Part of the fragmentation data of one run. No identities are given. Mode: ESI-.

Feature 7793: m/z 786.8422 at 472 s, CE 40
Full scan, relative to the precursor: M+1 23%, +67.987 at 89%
{87.9237, 24},{117.1420, 21},{189.1245, 21},{300.9394, 23},{300.9967, 100},{365.3028, 24},{704.2023, 26}

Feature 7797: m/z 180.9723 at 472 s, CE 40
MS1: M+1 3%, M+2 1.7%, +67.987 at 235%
{59.0126, 2},{68.9953, 1},{71.0127, 3},{84.9906, 1},{89.0232, 3},{101.0232, 4},{112.9615, 1},{112.9846, 100},{132.9917, 1},{149.0106, 1},{151.0048, 1},{166.0264, 3}

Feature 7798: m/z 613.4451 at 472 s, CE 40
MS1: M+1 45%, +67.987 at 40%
{95.0493, 4},{113.0000, 3},{171.1041, 8},{195.1408, 12},{272.8386, 3},{277.2170, 26},{278.1173, 5},{295.2278, 100},{300.9749, 14},{301.0168, 6},{317.2100, 42},{361.2042, 6},{469.8535, 4},{613.4459, 65}

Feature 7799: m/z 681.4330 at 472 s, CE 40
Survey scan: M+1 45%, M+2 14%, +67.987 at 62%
{171.1008, 14},{216.1824, 15},{216.2398, 18},{216.2646, 50},{295.2325, 53},{300.9762, 60},{363.2162, 100},{385.2233, 15},{478.9106, 14},{499.1487, 15},{613.4472, 19}

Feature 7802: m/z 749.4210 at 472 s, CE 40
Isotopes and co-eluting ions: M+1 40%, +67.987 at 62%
{194.8707, 15},{197.1153, 14},{216.1925, 100},{216.2192, 35},{295.2310, 22},{300.9715, 26},{353.2935, 14},{363.2227, 21}

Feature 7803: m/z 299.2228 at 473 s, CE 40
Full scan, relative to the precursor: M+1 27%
{54.0619, 2},{90.8945, 3},{94.9240, 3},{102.0827, 3},{152.9684, 3},{185.0089, 9},{202.9943, 3},{218.9874, 3},{231.1750, 19},{232.9871, 4},{237.2250, 11},{238.9959, 8},{241.7384, 3},{278.9904, 14},{281.2122, 63},{282.9987, 9},{299.2267, 100}

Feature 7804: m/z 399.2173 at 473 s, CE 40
{96.9593, 4},{97.9999, 14},{99.0086, 10},{101.9873, 3},{110.9757, 4},{113.1471, 3},{194.9268, 6},{214.7846, 3},{221.7440, 5},{244.9858, 4},{262.9951, 6},{265.1518, 9},{299.2062, 9},{300.9841, 6},{301.2175, 33},{330.9847, 7},{338.9883, 5},{353.1703, 11},{355.2319, 4},{358.9993, 4},{379.0005, 5},{399.2173, 100}

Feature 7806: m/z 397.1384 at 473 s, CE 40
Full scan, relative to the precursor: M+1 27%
{90.9332, 6},{96.9595, 5},{98.9560, 3},{146.9235, 3},{167.0871, 23},{169.1238, 3},{192.9293, 5},{205.1591, 3},{213.7784, 7},{213.8040, 29},{267.1496, 3},{290.9912, 3},{300.9880, 10},{377.0036, 2},{381.1127, 6},{397.1391, 100}

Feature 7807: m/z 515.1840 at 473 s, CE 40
{69.8957, 2},{112.9856, 4},{118.9659, 3},{125.8365, 1},{146.9602, 45},{160.9769, 2},{174.9554, 100},{227.1481, 1},{242.9434, 49},{300.9848, 6},{310.9307, 16},{378.9219, 2},{379.1794, 16},{411.4229, 1},{447.1713, 3},{462.2853, 1}

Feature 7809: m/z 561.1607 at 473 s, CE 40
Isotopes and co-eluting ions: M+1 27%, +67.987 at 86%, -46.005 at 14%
{118.9660, 7},{143.0067, 7},{146.9602, 37},{174.9556, 64},{216.2605, 12},{242.9461, 17},{300.9733, 21},{339.8999, 7},{379.1797, 100},{447.1695, 52}

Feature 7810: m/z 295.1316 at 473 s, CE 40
{59.0130, 4},{113.0972, 5},{171.1020, 46},{179.1446, 3},{183.1027, 6},{195.1385, 41},{218.0046, 9},{277.1840, 6},{277.2174, 100}

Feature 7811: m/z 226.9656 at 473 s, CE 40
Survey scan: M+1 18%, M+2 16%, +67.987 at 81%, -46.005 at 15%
{69.0860, 3},{70.9982, 5},{86.9934, 9},{92.9951, 4},{102.9885, 11},{107.0568, 3},{112.0526, 3},{114.9871, 17},{128.9953, 3},{130.9826, 71},{140.9952, 3},{142.9932, 9},{158.9778, 100},{162.9995, 8},{178.9941, 8},{181.0733, 5},{187.0011, 4},{206.9893, 7},{207.0080, 4},{210.9751, 3}

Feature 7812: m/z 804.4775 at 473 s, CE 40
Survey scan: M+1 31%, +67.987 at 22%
{61.9365, 13},{147.9880, 13},{167.9952, 11},{300.9944, 100},{304.7587, 11},{415.2782, 14},{706.4053, 14},{710.1962, 22}

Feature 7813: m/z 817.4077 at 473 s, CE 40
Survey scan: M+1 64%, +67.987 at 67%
{60.9138, 21},{63.9384, 23},{257.9942, 23},{300.9809, 100},{301.0220, 40},{363.2231, 26},{488.5331, 23},{678.9757, 23}

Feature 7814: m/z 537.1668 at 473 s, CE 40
{59.9064, 2},{96.9590, 30},{112.9845, 17},{163.1541, 2},{180.9531, 2},{180.9720, 3},{234.9816, 2},{265.1480, 100},{301.0052, 11},{315.1990, 2},{333.1352, 46},{401.1940, 4},{475.9082, 2},{506.9101, 3}

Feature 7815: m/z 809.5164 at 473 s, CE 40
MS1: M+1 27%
{59.0043, 20},{67.8972, 21},{80.0303, 21},{221.7454, 41},{255.2342, 27},{300.9872, 100},{784.8746, 23}

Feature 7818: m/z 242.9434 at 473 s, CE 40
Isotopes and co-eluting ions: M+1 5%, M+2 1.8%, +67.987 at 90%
{118.9652, 16},{146.9603, 70},{160.9762, 3},{174.9201, 1},{174.9554, 100},{197.1907, 2},{214.2637, 1}

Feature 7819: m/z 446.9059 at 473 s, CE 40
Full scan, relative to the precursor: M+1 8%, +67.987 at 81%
{74.0731, 1},{112.9857, 4},{118.9664, 5},{128.0354, 1},{130.9664, 2},{146.9603, 46},{150.8624, 1},{168.9188, 1},{174.9554, 100},{242.9436, 46},{265.1503, 2},{300.9889, 9},{310.9305, 8},{337.9772, 1},{340.0898, 2},{379.1296, 2},{379.1785, 18}

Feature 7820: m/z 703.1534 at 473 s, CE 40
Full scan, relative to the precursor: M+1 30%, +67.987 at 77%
{50.8956, 23},{73.0558, 26},{112.9854, 50},{145.1092, 22},{216.2599, 51},{223.7773, 22},{301.0024, 100},{461.3891, 24},{610.4214, 26},{613.7025, 29}

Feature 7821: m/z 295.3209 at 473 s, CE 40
{59.0130, 3},{113.0973, 4},{125.0972, 3},{171.1019, 51},{183.1014, 6},{195.1383, 34},{277.1840, 5},{277.2172, 100}

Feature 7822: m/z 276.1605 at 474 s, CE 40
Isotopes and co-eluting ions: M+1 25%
{213.8745, 3},{213.9001, 14},{220.1486, 2},{229.1622, 3},{233.1546, 13},{235.2363, 1},{246.1645, 2},{276.1606, 100}

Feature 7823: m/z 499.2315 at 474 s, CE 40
{98.0002, 3},{99.0085, 4},{112.9845, 100},{114.9882, 2},{158.9796, 6},{171.1018, 9},{180.9720, 7},{195.1416, 5},{226.9677, 3},{277.2175, 16},{294.9576, 2},{295.2278, 48},{299.2049, 3},{300.9950, 9},{301.2227, 5},{317.2086, 10},{363.2152, 85},{399.2181, 7},{421.2058, 2},{431.1995, 2},{467.2054, 13},{479.0088, 2}

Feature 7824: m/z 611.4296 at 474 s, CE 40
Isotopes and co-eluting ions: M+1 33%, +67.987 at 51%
{59.9253, 17},{79.9264, 18},{218.9044, 18},{291.1050, 18},{293.2166, 63},{295.2335, 61},{300.9731, 100},{301.0156, 51},{305.7615, 17},{315.1986, 74},{611.4371, 81}

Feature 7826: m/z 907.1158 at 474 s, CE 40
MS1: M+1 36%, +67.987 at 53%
{221.7509, 85},{300.9641, 89},{301.0125, 100},{447.1348, 47},{702.3281, 50},{754.6418, 65}

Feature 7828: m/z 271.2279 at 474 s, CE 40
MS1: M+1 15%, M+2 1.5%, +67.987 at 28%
{225.2221, 3},{253.2167, 1},{269.2169, 1},{271.2280, 100}

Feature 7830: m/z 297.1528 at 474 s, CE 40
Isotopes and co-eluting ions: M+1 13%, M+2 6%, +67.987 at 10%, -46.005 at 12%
{132.9812, 1},{160.9776, 1},{170.0056, 1},{171.1040, 1},{172.1063, 2},{173.1077, 2},{182.9857, 1},{183.0116, 39},{184.0218, 1},{196.1449, 1},{197.0300, 1},{197.1475, 1},{228.9926, 1},{248.9988, 1},{256.9884, 1},{276.9954, 1},{277.2195, 1},{279.2238, 8},{297.1533, 100}

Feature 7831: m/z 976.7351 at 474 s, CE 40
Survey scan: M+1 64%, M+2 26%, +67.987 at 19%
{78.9582, 17},{83.8874, 12},{215.1289, 14},{249.1971, 14},{255.2359, 41},{279.2333, 92},{300.9938, 100},{404.2823, 12},{420.3145, 14},{710.1415, 28},{976.7385, 60}

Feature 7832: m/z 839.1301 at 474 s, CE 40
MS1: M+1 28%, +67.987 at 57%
{160.9324, 22},{196.1024, 21},{212.0614, 21},{220.0848, 23},{300.9712, 100},{301.0149, 70},{710.0209, 39}

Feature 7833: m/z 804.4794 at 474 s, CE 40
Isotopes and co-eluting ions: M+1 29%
{62.4644, 45},{65.5142, 17},{77.8380, 19},{90.6438, 15},{136.4734, 19},{165.5963, 17},{169.3049, 16},{300.9823, 100},{692.3795, 19},{711.2073, 32}

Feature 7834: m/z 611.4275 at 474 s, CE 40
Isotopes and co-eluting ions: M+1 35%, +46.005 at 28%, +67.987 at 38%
{66.9032, 9},{214.2427, 53},{214.2690, 100},{219.9028, 9},{293.2173, 27},{295.2328, 27},{300.9784, 34},{484.2715, 10}

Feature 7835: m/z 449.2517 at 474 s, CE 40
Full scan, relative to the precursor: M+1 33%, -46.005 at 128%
{174.9567, 20},{181.1246, 22},{221.1151, 100},{248.7735, 13},{301.0048, 71},{317.1762, 17},{388.9938, 19},{403.2488, 22},{421.4315, 14},{428.9955, 19}

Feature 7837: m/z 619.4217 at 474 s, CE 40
{117.9822, 35},{221.7463, 80},{259.9551, 33},{300.9991, 100},{341.9691, 32}

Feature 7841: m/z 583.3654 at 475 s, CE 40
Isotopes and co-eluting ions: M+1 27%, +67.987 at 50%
{96.9590, 37},{146.9603, 14},{174.9555, 34},{216.9292, 2},{216.9492, 2},{216.9696, 1},{242.9433, 17},{265.1032, 2},{265.1184, 4},{265.1481, 100},{266.1552, 1},{267.1486, 1},{301.0020, 3},{310.9311, 8},{378.9246, 3},{379.1848, 2},{447.1770, 1},{583.3658, 7}

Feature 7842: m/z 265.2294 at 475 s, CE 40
{79.9562, 1},{96.9589, 100}

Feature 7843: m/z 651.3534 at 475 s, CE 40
{66.9199, 11},{79.9933, 9},{96.9595, 31},{110.9524, 11},{148.8527, 11},{182.9584, 10},{265.1481, 100},{300.9660, 18},{301.0076, 53},{335.7284, 15},{520.6990, 12}

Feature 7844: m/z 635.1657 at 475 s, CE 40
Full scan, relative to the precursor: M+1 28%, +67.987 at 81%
{96.9138, 16},{112.9858, 36},{231.1796, 14},{300.9844, 100}

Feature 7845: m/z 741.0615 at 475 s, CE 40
{78.9579, 79},{152.9949, 72},{265.1504, 16},{279.2333, 99},{281.2487, 100},{295.6876, 7},{300.9956, 15},{496.6571, 8},{573.3543, 7}

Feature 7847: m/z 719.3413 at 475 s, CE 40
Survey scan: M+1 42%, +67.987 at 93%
{96.9594, 28},{216.8084, 76},{216.8335, 25},{265.1479, 100},{300.9998, 28},{333.1378, 15}

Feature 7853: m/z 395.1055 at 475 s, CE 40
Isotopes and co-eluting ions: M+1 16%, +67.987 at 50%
{96.9590, 76},{102.9476, 2},{146.9377, 3},{152.9169, 2},{180.9123, 4},{190.9273, 2},{216.8445, 3},{265.1479, 100},{395.1058, 58}

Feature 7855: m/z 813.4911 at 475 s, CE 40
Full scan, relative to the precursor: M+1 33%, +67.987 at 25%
{65.9437, 7},{214.9772, 100},{279.2358, 15},{300.9915, 29}

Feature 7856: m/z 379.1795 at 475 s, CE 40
{96.9590, 9},{118.9651, 7},{146.9603, 48},{160.9762, 3},{174.9554, 100},{215.9699, 3},{215.9963, 2},{223.1344, 1},{242.9435, 25},{265.1482, 14},{290.9863, 1},{293.2126, 3},{300.9939, 2},{315.1947, 4},{318.9795, 1},{329.1459, 1},{331.1891, 1},{338.9872, 2},{340.0852, 1},{349.1686, 3},{358.9939, 1},{379.1791, 26}

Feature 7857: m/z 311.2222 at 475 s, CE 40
{118.9652, 9},{146.9602, 52},{160.9781, 2},{174.9318, 3},{174.9554, 100},{174.9763, 2},{183.0139, 2},{242.9432, 8},{293.2120, 5},{300.9862, 4}

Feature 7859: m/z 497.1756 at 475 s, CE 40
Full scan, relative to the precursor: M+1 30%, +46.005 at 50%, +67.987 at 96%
{89.0246, 17},{112.9845, 100},{157.0133, 29},{179.8115, 13},{207.8597, 13},{213.8423, 17},{213.8789, 76},{213.9176, 68},{213.9499, 17},{221.7542, 22},{232.8190, 12},{250.8404, 13},{293.2147, 30},{300.9635, 17},{301.0052, 26},{361.2054, 42},{375.8441, 17},{403.3622, 13}

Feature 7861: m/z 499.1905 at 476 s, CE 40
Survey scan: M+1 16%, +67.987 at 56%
{112.9846, 100},{130.9839, 13},{158.9793, 22},{171.1028, 9},{180.9742, 9},{195.1399, 7},{198.9845, 5},{226.9675, 14},{277.2207, 16},{295.2284, 44},{299.2041, 6},{300.9711, 21},{301.0126, 11},{301.2210, 12},{317.2141, 13},{363.2153, 83},{399.2238, 14},{467.2136, 21}

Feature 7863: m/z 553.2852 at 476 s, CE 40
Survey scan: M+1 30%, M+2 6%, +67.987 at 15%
{96.9590, 62},{265.0803, 1},{265.1481, 100},{553.2859, 37}

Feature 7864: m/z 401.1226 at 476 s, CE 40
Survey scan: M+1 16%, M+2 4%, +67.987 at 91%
{96.9590, 37},{214.0871, 3},{214.1131, 5},{265.1033, 3},{265.1181, 4},{265.1481, 100},{300.9902, 2},{333.1356, 17},{355.1851, 1}

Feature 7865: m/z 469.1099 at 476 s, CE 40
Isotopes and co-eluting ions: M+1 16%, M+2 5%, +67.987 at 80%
{96.9590, 36},{112.9860, 2},{265.1039, 3},{265.1184, 4},{265.1481, 100},{301.0018, 2},{333.1357, 23}

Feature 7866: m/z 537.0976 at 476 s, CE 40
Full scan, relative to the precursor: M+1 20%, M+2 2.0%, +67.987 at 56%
{96.9589, 33},{112.9845, 4},{265.1021, 3},{265.1183, 4},{265.1479, 100},{300.9714, 2},{333.0937, 2},{333.1356, 53},{401.1272, 1}

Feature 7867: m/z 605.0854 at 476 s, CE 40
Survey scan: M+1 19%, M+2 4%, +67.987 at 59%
{65.0783, 6},{96.9537, 7},{96.9599, 30},{112.9855, 9},{265.1484, 100},{301.0063, 30},{333.1359, 46},{340.2655, 7},{503.8394, 8}

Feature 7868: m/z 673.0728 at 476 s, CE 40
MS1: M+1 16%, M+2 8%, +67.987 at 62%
{96.9597, 13},{126.0084, 6},{176.8197, 7},{214.1471, 100},{265.1483, 33},{278.2867, 7},{300.9735, 18},{301.0141, 9},{333.1382, 14},{578.2528, 6}

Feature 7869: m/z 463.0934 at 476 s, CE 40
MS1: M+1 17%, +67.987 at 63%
{72.9843, 1},{96.9589, 56},{102.9483, 2},{117.0128, 1},{118.9662, 3},{146.9396, 3},{146.9602, 17},{174.9554, 23},{180.9131, 4},{190.9291, 3},{215.7837, 15},{265.1183, 5},{265.1479, 97},{300.9831, 3},{342.1140, 2},{395.0495, 3},{395.1060, 100},{443.0094, 2}

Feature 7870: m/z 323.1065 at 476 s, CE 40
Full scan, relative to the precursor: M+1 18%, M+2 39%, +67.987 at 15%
{96.9590, 50},{215.7687, 3},{216.9893, 1},{219.0039, 1},{221.7460, 1},{265.1481, 100},{302.9884, 2},{323.1068, 19}

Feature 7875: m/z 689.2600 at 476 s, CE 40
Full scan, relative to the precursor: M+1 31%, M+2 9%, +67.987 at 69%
{71.0299, 11},{96.9598, 43},{121.0385, 12},{177.1219, 11},{265.1485, 100},{300.9820, 31},{553.2940, 31},{558.1924, 13}

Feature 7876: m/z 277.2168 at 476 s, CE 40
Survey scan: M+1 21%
{59.0132, 2},{68.0785, 1},{125.0864, 1},{125.0973, 1},{188.9985, 1},{192.9914, 2},{205.1609, 1},{209.0041, 1},{216.9926, 1},{228.9915, 1},{233.1930, 1},{256.9864, 2},{277.2173, 100}

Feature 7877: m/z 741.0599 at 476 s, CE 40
{61.9841, 6},{78.9580, 72},{145.1798, 7},{152.9950, 64},{265.1502, 15},{279.2330, 100},{280.2378, 10},{281.2486, 87},{282.2559, 11},{300.9901, 33},{333.1377, 9},{704.7794, 8}

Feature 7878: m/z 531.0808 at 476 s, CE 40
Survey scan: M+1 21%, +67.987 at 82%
{76.9870, 3},{96.9590, 50},{118.9662, 6},{146.9601, 27},{170.8824, 3},{174.9556, 39},{188.0107, 4},{242.9473, 4},{265.1480, 100},{300.9849, 20},{326.9102, 3},{330.2759, 3},{395.1058, 92},{463.1015, 12},{476.3094, 3},{487.2939, 3}

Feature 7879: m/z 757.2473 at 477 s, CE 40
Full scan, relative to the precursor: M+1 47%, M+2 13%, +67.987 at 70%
{96.9594, 41},{265.1523, 74},{301.0010, 100},{399.3065, 21},{553.2925, 37},{711.8335, 29}

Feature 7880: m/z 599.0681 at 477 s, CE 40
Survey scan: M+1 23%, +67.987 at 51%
{51.9304, 12},{51.9332, 13},{52.0404, 14},{96.9600, 55},{119.1105, 13},{174.9580, 41},{180.8771, 13},{242.9424, 17},{265.1479, 100},{277.7004, 16},{280.0868, 18},{301.0057, 24},{395.1127, 43},{463.0982, 15}

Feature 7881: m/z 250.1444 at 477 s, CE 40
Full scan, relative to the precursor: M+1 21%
{112.9846, 13},{113.9880, 13},{119.8527, 1},{196.0419, 1},{221.7416, 2},{234.1160, 1},{250.1449, 100}

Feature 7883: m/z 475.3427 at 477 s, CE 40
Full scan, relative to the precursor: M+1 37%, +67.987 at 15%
{60.9926, 3},{96.9593, 3},{112.9860, 8},{157.9340, 3},{265.1514, 6},{271.2310, 7},{300.9980, 15},{317.2900, 6},{339.2208, 10},{346.3341, 3},{357.2769, 3},{357.3225, 11},{359.3389, 5},{395.3376, 3},{403.3690, 3},{413.3441, 15},{444.6726, 3},{475.3440, 100}

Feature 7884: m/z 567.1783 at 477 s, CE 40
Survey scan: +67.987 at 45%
{110.1236, 8},{112.9845, 100},{130.9838, 16},{158.9793, 27},{212.0069, 11},{216.9182, 15},{216.9381, 26},{216.9579, 21},{217.0365, 9},{217.1209, 9},{226.9679, 23},{266.2184, 9},{294.9567, 14},{295.2334, 23},{300.9822, 34},{317.2138, 10},{345.3765, 9},{363.2173, 46},{411.8228, 11}

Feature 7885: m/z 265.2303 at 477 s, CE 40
{79.9562, 1},{96.9590, 100}

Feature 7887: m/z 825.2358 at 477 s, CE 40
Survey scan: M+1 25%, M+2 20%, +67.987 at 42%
{123.9482, 7},{212.8119, 8},{215.0037, 100},{231.9081, 8},{265.1515, 21},{300.9813, 25},{773.6308, 8}

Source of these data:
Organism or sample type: Triticum aestivum
Acquired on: Thermo Q Exactive HF-X Orbitrap
Strain: Zhoumai 22
Extract: 80% methanol
Method: negative polarity, C18
Material: grain
Sample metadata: cultivar: ZM22; sample source: wheat grains
Study: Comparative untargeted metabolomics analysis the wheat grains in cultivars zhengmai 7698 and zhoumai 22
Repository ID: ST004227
